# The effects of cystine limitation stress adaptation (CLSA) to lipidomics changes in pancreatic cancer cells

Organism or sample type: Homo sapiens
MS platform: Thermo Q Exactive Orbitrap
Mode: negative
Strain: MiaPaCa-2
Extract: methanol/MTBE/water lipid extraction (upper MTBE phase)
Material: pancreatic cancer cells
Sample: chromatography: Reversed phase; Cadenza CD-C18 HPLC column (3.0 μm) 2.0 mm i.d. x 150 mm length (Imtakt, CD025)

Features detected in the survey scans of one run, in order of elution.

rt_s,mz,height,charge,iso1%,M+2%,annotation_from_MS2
1376,754.5815,9.6e5,1,46,-,
1376,872.6897,9.6e5,1,55,-,
1376,872.6237,8.0e5,1,65,15,
1379,818.6327,9.0e6,1,49,13,
1379,778.5813,2.7e6,1,52,-,
1379,796.5911,1.5e6,1,52,12,
1379,844.6478,9.6e5,1,48,12,
1379,886.6214,6.4e5,1,51,12,
1382,840.6642,1.7e6,1,50,15,
1385,756.5967,1.6e6,1,46,-,
1385,1219.8104,1.1e6,1,62,23,
1388,792.6177,1.8e7,1,49,13,
1388,728.5639,6.2e6,1,48,-,
1388,758.5752,1.7e6,1,52,12,C42H82NO8P [M-H]-
1388,860.6065,1.0e6,1,59,-,
1388,817.6489,9.7e5,-,-,-,
1395,1178.7823,1.8e7,1,68,29,
1395,664.5911,5.0e6,1,42,10,
1395,886.6606,1.9e6,1,58,19,
1395,1246.7699,1.2e6,1,69,32,
1395,681.5833,9.6e5,1,41,-,
1398,690.6086,9.2e6,1,50,12,C43H80NO5-
1398,707.5986,1.4e6,1,46,12,
1398,780.5968,1.4e6,1,52,-,
1398,870.6657,7.4e5,1,53,-,
1401,730.5794,1.2e7,1,44,12,C41H82NO7P [M-H]-
1401,702.5486,1.5e6,1,40,-,C39H78NO7P [M-H]-
1401,798.5684,7.5e5,1,42,-,
1405,860.6452,1.9e6,1,55,18,
1408,1084.7197,1.8e6,1,64,-,
1408,848.6243,1.7e6,1,48,-,
1408,874.6389,6.2e5,1,53,-,
1411,1016.7316,2.8e7,1,61,23,
1411,970.7189,7.5e5,-,-,-,C54H101NO13 [M-H]-
1417,638.5757,7.3e6,1,45,11,
1418,857.6820,8.2e7,1,54,16,
1418,704.5641,3.5e6,1,40,17,
1418,664.5911,3.1e6,1,44,7,
1418,925.6681,2.6e6,1,58,19,
1418,1152.7675,1.7e6,1,79,27,
1418,797.6503,1.2e6,-,-,-,
1420,798.6069,6.1e6,1,49,14,C45H86NO8P [M-H]-
1426,883.6975,1.4e6,1,61,18,
1426,782.6124,8.8e5,1,48,-,
1426,317.1246,7.8e5,-,-,-,C14H21O8-
1429,822.6066,1.1e6,1,58,-,C47H86NO8P [M-H]-
1429,824.6217,1.0e6,1,58,15,PE 42:3; C47H88NO8P [M-H]-
1432,790.4386,2.0e6,1,42,-,
1432,769.6287,9.7e5,-,-,-,
1432,834.6273,7.8e5,1,58,-,
1436,854.6795,3.5e7,1,55,18,
1436,990.7167,6.2e6,1,59,19,
1436,922.6650,2.3e6,1,51,18,
1436,871.6694,1.6e6,1,54,-,
1436,710.6347,1.4e6,1,60,-,
1439,772.5918,3.9e6,1,47,14,
1442,870.6294,3.3e6,1,53,14,
1442,1192.7970,8.1e5,1,63,-,
1442,880.6941,7.1e5,1,56,-,
1446,831.6643,1.5e7,1,51,14,
1446,678.6087,6.2e6,1,43,12,
1446,808.6277,1.8e6,1,48,-,
1446,899.6527,9.7e5,1,57,-,
1449,637.5918,7.5e6,1,43,10,
1449,1263.8352,1.7e6,1,73,34,
1449,782.6124,8.3e5,1,51,-,
1449,922.6982,7.7e5,1,58,-,
1449,654.5817,6.6e5,-,-,-,
1449,744.5939,6.3e5,1,48,48,
1455,640.5914,1.6e6,1,42,8,
1459,828.6619,1.0e7,1,51,14,
1459,797.3881,4.4e6,1,36,-,
1459,859.6976,3.6e6,1,52,17,
1459,854.6797,2.0e6,-,-,-,
1459,896.6483,9.7e5,1,49,16,
1462,844.6144,4.1e6,1,50,15,
1462,641.5390,2.0e6,-,-,-,
1462,1030.7471,2.0e6,1,59,21,
1462,780.3982,1.2e6,-,-,-,
1462,676.6296,8.9e5,1,48,-,
1462,743.6109,8.0e5,-,-,-,
1469,871.6979,3.4e6,1,49,-,
1469,652.5914,2.1e6,1,46,10,
1469,812.6227,9.9e5,1,57,-,
1469,1166.7828,9.0e5,1,69,28,
1477,834.6432,6.7e5,1,51,-,
1480,846.6652,1.2e6,1,55,16,
1484,1004.7322,1.9e6,1,62,24,
1487,868.6954,1.8e6,1,53,15,
1487,833.6799,7.8e5,1,63,15,SM 40:0;O2; C45H93N2O6P [M+HCOO]-
1490,756.5972,6.9e5,1,51,-,
1494,845.6823,4.9e6,1,54,17,
1494,914.6920,2.4e6,1,56,19,
1494,1206.8125,1.9e6,1,75,-,
1494,820.6470,1.6e6,1,52,-,
1494,874.6401,1.0e6,-,-,-,
1500,692.6240,8.4e7,1,48,12,
1500,760.6136,3.2e6,1,53,14,
1500,646.6117,1.2e6,1,42,-,
1500,682.5963,9.5e5,-,-,-,
1500,1340.2420,9.1e5,1,102,-,
1500,874.7059,8.4e5,1,66,-,
1500,792.6776,7.6e5,1,66,-,
1503,709.6141,3.1e6,1,54,16,
1503,888.6761,1.4e6,1,65,17,
1504,718.6395,2.6e6,1,50,15,
1504,758.6122,2.2e6,1,49,-,
1504,876.6554,8.6e5,1,66,19,
1504,235.9265,6.6e5,-,-,-,
1507,1044.7621,4.4e6,1,64,21,
1507,1221.8261,1.0e6,1,70,25,
1507,940.7095,6.3e5,1,59,-,
1511,842.6796,3.1e6,1,53,17,
1514,1180.7977,1.4e7,1,67,27,
1514,1248.7860,1.2e6,1,71,-,
1517,826.6377,9.6e6,1,53,17,PE 42:2; C47H90NO8P [M-H]-
1517,885.7128,6.7e6,1,62,16,
1517,894.6269,8.0e5,-,-,-,
1521,666.6065,4.3e7,1,46,11,
1521,683.5988,2.9e6,1,46,11,
1521,734.5954,1.7e6,1,51,16,
1521,852.6548,1.7e6,1,48,15,
1524,850.6398,2.0e6,1,59,-,
1531,1018.7472,3.2e7,1,65,23,
1531,882.7102,7.4e6,1,56,-,
1531,694.6397,4.7e6,1,51,-,
1531,1086.7356,2.7e6,1,66,-,
1534,800.6226,6.2e6,1,48,15,
1534,898.6598,8.3e5,1,52,-,
1539,859.6975,4.9e7,1,57,17,
1539,817.6551,5.5e6,1,70,21,
1539,927.6836,2.6e6,1,49,17,
1539,799.6653,7.9e5,-,-,-,
1543,706.6396,7.5e6,1,51,13,
1546,826.6372,8.0e5,1,52,-,PE 42:2; C47H90NO8P [M-H]-
1549,856.6952,5.8e7,1,58,17,
1549,668.6224,4.6e6,1,41,-,
1549,872.6448,4.6e6,1,48,14,
1549,924.6803,3.1e6,1,49,-,
1549,825.4186,2.1e6,-,-,-,
1549,771.6439,2.0e6,1,50,-,
1549,900.7122,1.2e6,1,43,-,
1549,873.6853,9.4e5,-,-,-,
1553,712.6507,9.5e5,-,-,-,
1553,1194.8130,8.6e5,-,-,-,
1553,808.4291,8.2e5,1,46,-,
1555,669.5701,4.4e6,-,-,-,
1555,874.6953,2.3e6,1,53,18,
1555,840.6561,1.4e6,1,50,-,
1558,680.6244,1.6e7,1,48,12,
1562,697.6143,1.1e6,-,-,-,
1562,748.6132,8.3e5,-,-,-,
1562,248.9608,7.3e5,-,-,-,
1565,678.6453,2.1e6,1,48,13,
1565,1032.7628,1.6e6,1,61,21,
1568,942.7251,2.8e6,1,53,22,
1568,814.6374,1.1e6,1,45,-,
1568,861.7133,9.7e5,1,46,-,
1568,710.6308,7.6e5,-,-,-,C43H84NO6-
1572,848.6813,1.1e6,1,46,-,
1575,916.7068,3.4e6,1,53,14,
1575,873.7133,1.7e6,-,-,-,
1575,786.6433,6.7e5,1,45,-,
1578,720.6551,2.0e7,1,48,12,
1578,737.6450,1.3e6,1,55,-,
1578,788.6448,1.0e6,1,53,-,
1580,870.7105,2.3e6,1,59,18,
1580,1208.8278,1.4e6,1,76,-,
1583,854.6712,6.9e6,1,54,18,
1583,682.6400,9.1e5,1,46,-,
1586,890.6907,6.4e5,1,73,-,
1589,762.6286,3.4e6,1,51,-,
1589,878.6711,6.7e5,1,32,-,
1592,694.6396,1.2e8,1,50,13,
1592,711.6295,3.6e6,1,51,19,
1592,1046.7772,3.0e6,1,58,24,
1592,648.6281,1.3e6,-,-,-,
1592,684.6110,1.2e6,1,43,29,
1594,828.6533,1.5e7,1,53,17,PE 42:1; C47H92NO8P [M-H]-
1594,896.6420,1.0e6,1,63,-,
1599,887.7289,2.6e6,-,-,-,
1606,884.7262,4.9e6,1,58,-,
1609,696.6557,3.0e6,1,48,-,
1609,902.7273,1.0e6,1,63,-,
1613,708.6555,6.2e6,1,48,13,
1613,725.6455,7.0e5,1,53,-,
1616,1369.9168,1.5e6,1,82,-,
1616,842.6713,1.0e6,1,54,-,
1616,257.9394,6.7e5,-,-,-,
1616,970.7546,6.3e5,1,61,20,
1619,680.6610,3.3e6,1,46,-,
1619,1395.9310,8.0e5,1,75,-,
1619,876.7131,7.5e5,1,62,-,
1625,944.7408,1.7e6,1,63,19,
1630,918.7225,1.5e6,1,56,-,
1633,722.6709,1.3e7,1,50,-,
1633,856.6870,4.5e6,1,55,18,
1633,739.6610,8.5e5,-,-,-,
1639,1371.9324,3.3e6,1,84,36,
1639,1397.9466,2.4e6,1,80,29,
